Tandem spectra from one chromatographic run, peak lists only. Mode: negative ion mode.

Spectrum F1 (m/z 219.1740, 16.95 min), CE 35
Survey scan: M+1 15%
peak_list = [(219.1741, 100), (146.5366, 1), (205.0231, 1)]

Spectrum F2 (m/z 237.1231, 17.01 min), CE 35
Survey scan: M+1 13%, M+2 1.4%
peak_list = [(237.1232, 100), (193.1333, 19), (100.5094, 4), (91.1707, 3)]

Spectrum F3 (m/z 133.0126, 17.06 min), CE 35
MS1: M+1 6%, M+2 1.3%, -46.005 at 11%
peak_list = [(115.0020, 100), (71.0122, 38), (133.0125, 37), (72.9913, 9), (89.0227, 8), (115.9193, 3), (59.0655, 2)]

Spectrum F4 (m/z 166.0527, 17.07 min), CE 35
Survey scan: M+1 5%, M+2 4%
peak_list = [(166.0527, 100), (79.9557, 36), (80.9635, 3)]

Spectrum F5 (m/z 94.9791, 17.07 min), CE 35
peak_list = [(76.9684, 100), (94.9790, 48)]

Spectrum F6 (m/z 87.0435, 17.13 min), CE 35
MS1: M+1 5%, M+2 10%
peak_list = [(87.0435, 100), (77.1740, 5), (53.8528, 4), (65.5383, 4), (83.9262, 4), (52.7109, 4), (58.6018, 4), (58.6698, 4)]

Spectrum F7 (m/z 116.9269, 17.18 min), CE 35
peak_list = [(116.9268, 100), (99.9241, 21), (73.0279, 2), (90.9698, 1)]

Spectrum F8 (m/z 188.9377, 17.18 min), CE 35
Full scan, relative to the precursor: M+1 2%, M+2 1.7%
peak_list = [(188.9377, 100), (56.9943, 41), (114.9632, 38), (59.9838, 9), (82.9733, 7), (148.9603, 3), (99.0411, 2), (66.9340, 2), (139.9356, 1), (69.0968, 1)]

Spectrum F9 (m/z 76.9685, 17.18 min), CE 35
peak_list = [(76.9685, 100), (58.9704, 2), (59.9655, 1)]

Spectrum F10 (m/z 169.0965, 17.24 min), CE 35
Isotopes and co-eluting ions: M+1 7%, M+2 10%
peak_list = [(169.0967, 100), (71.0120, 7), (125.0955, 6), (78.0338, 3), (88.8804, 3)]

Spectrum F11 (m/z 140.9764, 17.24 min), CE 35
peak_list = [(74.9922, 100), (56.9941, 9), (122.9655, 5), (60.9914, 4), (56.9293, 2)]

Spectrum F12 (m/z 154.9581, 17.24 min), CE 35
peak_list = [(154.9581, 100), (136.9475, 5), (102.9409, 2)]

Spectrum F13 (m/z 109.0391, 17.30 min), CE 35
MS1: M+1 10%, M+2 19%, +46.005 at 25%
peak_list = [(58.3962, 100), (61.4929, 99), (53.5628, 92)]

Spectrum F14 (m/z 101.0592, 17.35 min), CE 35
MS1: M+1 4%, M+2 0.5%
peak_list = [(101.0592, 100), (74.9922, 27), (56.9943, 13), (60.9915, 7), (71.0121, 3), (63.9111, 2)]

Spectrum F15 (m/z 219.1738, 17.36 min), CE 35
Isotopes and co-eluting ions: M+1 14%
peak_list = [(219.1741, 100), (150.9483, 1), (193.1870, 1), (70.9637, 1), (50.0673, 1), (51.9050, 1)]

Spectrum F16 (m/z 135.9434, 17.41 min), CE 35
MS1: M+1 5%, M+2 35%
peak_list = [(109.9404, 100), (135.9433, 63), (91.9298, 2)]

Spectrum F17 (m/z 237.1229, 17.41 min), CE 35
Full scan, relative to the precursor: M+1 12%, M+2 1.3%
peak_list = [(237.1231, 100), (193.1336, 19), (134.9787, 4), (61.8896, 3)]

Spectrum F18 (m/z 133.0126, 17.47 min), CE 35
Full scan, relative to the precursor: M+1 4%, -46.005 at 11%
peak_list = [(115.0019, 100), (133.0125, 45), (71.0122, 43), (72.9914, 9), (89.0227, 9), (90.9694, 3), (69.9090, 3), (115.9193, 3)]

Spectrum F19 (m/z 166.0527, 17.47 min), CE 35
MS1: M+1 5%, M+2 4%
peak_list = [(166.0527, 100), (79.9557, 36), (80.9635, 3)]

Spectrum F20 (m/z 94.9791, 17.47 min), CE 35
peak_list = [(76.9684, 100), (94.9790, 46)]

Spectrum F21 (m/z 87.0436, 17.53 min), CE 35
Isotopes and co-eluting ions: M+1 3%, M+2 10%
peak_list = [(87.0435, 100), (63.4425, 5), (50.2810, 5)]

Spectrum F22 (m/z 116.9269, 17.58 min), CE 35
peak_list = [(116.9268, 100), (99.9241, 21), (73.0279, 1), (90.9697, 1)]

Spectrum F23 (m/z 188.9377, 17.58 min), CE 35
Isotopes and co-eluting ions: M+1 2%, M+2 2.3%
peak_list = [(188.9377, 100), (114.9632, 42), (56.9943, 41), (59.9838, 10), (82.9734, 8), (148.9600, 8), (99.0409, 4), (99.9046, 2), (86.0062, 2)]

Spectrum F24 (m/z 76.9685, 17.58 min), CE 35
peak_list = [(76.9685, 100), (58.9704, 3), (59.9656, 1)]

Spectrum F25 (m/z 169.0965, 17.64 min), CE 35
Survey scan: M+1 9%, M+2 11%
peak_list = [(169.0967, 100), (71.0118, 6), (125.0951, 4), (62.0683, 3)]

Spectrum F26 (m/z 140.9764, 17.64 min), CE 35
peak_list = [(74.9922, 100), (56.9940, 5), (60.9916, 5), (63.9480, 2), (67.0433, 2)]

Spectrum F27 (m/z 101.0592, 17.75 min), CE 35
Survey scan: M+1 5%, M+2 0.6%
peak_list = [(101.0591, 100), (74.9923, 24), (56.9944, 10), (60.9914, 8), (71.0122, 2), (50.0147, 2)]

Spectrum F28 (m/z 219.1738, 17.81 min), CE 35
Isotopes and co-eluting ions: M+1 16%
peak_list = [(219.1740, 100), (178.9277, 1), (91.1019, 1)]

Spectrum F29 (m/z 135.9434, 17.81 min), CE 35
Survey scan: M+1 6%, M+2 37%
peak_list = [(109.9404, 100), (135.9434, 62), (91.9294, 2)]

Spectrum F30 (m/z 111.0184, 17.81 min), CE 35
peak_list = [(111.0181, 100), (67.9038, 16), (61.9862, 15)]

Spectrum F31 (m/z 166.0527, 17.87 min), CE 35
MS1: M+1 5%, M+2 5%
peak_list = [(166.0527, 100), (79.9557, 37), (80.9635, 3)]

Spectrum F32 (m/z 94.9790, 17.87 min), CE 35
peak_list = [(76.9684, 100), (94.9790, 48)]

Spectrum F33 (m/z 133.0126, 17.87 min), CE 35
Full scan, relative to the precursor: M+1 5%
peak_list = [(115.0020, 100), (71.0122, 43), (133.0128, 40), (72.9913, 10), (89.0228, 9)]

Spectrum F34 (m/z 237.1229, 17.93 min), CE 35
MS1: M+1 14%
peak_list = [(237.1232, 100), (193.1319, 12), (91.1681, 4), (203.5277, 4), (198.6915, 4), (106.6990, 3), (185.5964, 3), (52.8551, 3), (69.3308, 3)]

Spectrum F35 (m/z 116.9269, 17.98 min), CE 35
peak_list = [(116.9269, 100), (99.9242, 22), (73.0278, 1)]

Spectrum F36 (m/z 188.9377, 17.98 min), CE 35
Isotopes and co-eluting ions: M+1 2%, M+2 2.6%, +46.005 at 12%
peak_list = [(188.9376, 100), (56.9943, 39), (114.9633, 38), (59.9836, 8), (148.9599, 7), (99.0410, 5), (82.9732, 4), (119.1481, 2), (125.9295, 2)]

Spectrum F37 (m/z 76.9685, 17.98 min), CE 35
peak_list = [(76.9685, 100), (58.9705, 2), (59.9657, 1)]

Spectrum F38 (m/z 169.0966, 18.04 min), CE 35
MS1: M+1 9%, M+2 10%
peak_list = [(169.0967, 100), (125.0959, 11), (71.0123, 6), (115.1177, 5), (81.9518, 4), (68.0126, 4), (85.8822, 4), (143.8172, 4)]

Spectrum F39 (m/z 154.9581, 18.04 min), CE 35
peak_list = [(154.9581, 100), (136.9474, 7), (63.0742, 2)]

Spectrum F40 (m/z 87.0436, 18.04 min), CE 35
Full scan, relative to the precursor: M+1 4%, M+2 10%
peak_list = [(87.0435, 100), (70.8142, 6), (67.2051, 5), (56.3210, 5), (77.6190, 5), (79.5379, 4), (55.0108, 4), (52.7953, 4), (80.7890, 4), (58.1502, 4)]

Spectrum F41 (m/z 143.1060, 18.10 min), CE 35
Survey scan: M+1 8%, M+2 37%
peak_list = [(143.1060, 100), (76.9896, 26), (99.0434, 12), (108.0207, 4), (129.0867, 4)]

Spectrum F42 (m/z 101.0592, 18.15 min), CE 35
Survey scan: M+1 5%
peak_list = [(101.0592, 100), (74.9922, 21), (56.9943, 10), (60.9915, 5), (71.0125, 2)]

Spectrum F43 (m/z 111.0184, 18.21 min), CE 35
peak_list = [(111.0182, 100), (61.9867, 22), (77.0758, 18)]

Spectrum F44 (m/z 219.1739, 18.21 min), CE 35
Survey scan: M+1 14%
peak_list = [(219.1740, 100)]

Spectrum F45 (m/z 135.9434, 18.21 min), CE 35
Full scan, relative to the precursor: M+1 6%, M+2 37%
peak_list = [(109.9403, 100), (135.9433, 73)]

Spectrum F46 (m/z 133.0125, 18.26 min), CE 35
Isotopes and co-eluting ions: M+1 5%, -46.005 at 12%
peak_list = [(115.0019, 100), (71.0122, 37), (133.0124, 34), (72.9914, 8), (89.0227, 7), (95.0480, 2)]

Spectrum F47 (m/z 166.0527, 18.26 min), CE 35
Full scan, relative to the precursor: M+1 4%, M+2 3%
peak_list = [(166.0527, 100), (79.9558, 36), (80.9636, 3)]

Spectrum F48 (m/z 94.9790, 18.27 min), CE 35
peak_list = [(76.9684, 100), (94.9790, 49), (58.9703, 2)]

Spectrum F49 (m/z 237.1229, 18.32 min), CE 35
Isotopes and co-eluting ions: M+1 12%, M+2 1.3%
peak_list = [(237.1233, 100), (193.1332, 18), (155.8033, 4)]

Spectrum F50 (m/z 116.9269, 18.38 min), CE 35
peak_list = [(116.9269, 100), (99.9242, 20), (73.0278, 1)]

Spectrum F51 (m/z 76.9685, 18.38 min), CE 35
peak_list = [(76.9685, 100), (58.9704, 3), (59.9657, 1)]

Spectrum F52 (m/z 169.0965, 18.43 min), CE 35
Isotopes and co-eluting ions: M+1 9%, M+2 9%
peak_list = [(169.0967, 100), (71.0122, 7), (98.8895, 3), (147.0868, 3), (63.8834, 3), (63.0074, 2)]

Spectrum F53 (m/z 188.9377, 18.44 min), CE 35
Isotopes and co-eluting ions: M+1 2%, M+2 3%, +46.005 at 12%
peak_list = [(188.9377, 100), (56.9943, 51), (114.9632, 45), (148.9603, 11), (59.9836, 10), (82.9734, 10), (150.9955, 3), (139.9361, 3), (52.9659, 3), (58.9795, 2)]

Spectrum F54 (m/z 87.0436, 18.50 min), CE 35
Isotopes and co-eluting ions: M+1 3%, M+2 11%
peak_list = [(87.0436, 100), (70.7180, 5), (63.1130, 5), (55.0351, 5)]

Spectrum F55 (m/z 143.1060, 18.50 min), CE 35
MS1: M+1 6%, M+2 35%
peak_list = [(143.1061, 100), (76.9899, 27), (100.9436, 5), (61.4237, 5), (57.6264, 4)]

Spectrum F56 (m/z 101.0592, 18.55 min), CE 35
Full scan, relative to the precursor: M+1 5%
peak_list = [(101.0591, 100), (74.9922, 23), (56.9943, 9), (60.9914, 6), (71.0122, 3)]

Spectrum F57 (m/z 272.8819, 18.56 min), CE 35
peak_list = [(116.9268, 100), (194.0759, 6), (117.1549, 6), (166.0526, 6), (165.1060, 5), (79.9603, 5)]

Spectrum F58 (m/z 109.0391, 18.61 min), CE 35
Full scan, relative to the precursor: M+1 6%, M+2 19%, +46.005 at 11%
peak_list = [(61.9869, 100), (104.8749, 99), (82.5679, 87), (70.1653, 78), (69.7591, 78), (80.1175, 77), (87.5338, 77), (59.3092, 66), (74.3932, 65)]

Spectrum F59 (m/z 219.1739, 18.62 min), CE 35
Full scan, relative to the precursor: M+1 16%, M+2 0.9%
peak_list = [(219.1741, 100), (195.1558, 1)]

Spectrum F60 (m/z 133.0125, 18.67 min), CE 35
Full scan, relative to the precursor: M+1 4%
peak_list = [(115.0020, 100), (71.0123, 39), (133.0125, 37), (72.9914, 9), (89.0226, 7), (115.9192, 3), (83.9289, 2)]

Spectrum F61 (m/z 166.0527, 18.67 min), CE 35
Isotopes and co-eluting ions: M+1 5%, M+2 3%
peak_list = [(166.0527, 100), (79.9557, 35), (80.9635, 3)]

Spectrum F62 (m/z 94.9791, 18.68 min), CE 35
peak_list = [(76.9684, 100), (94.9790, 48), (58.9704, 2)]

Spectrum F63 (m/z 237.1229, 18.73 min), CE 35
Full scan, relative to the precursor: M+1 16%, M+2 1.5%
peak_list = [(237.1232, 100), (193.1330, 17), (75.1029, 4), (216.1573, 3), (83.0048, 3)]

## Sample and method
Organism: Homo sapiens
Acquired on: Thermo Q Exactive Orbitrap
Treatment: IL-2 and IL-15 stimulation
Time: day 3
Material: primary NK cells from blood
Data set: Primary human and mouse NK cell metabolomics
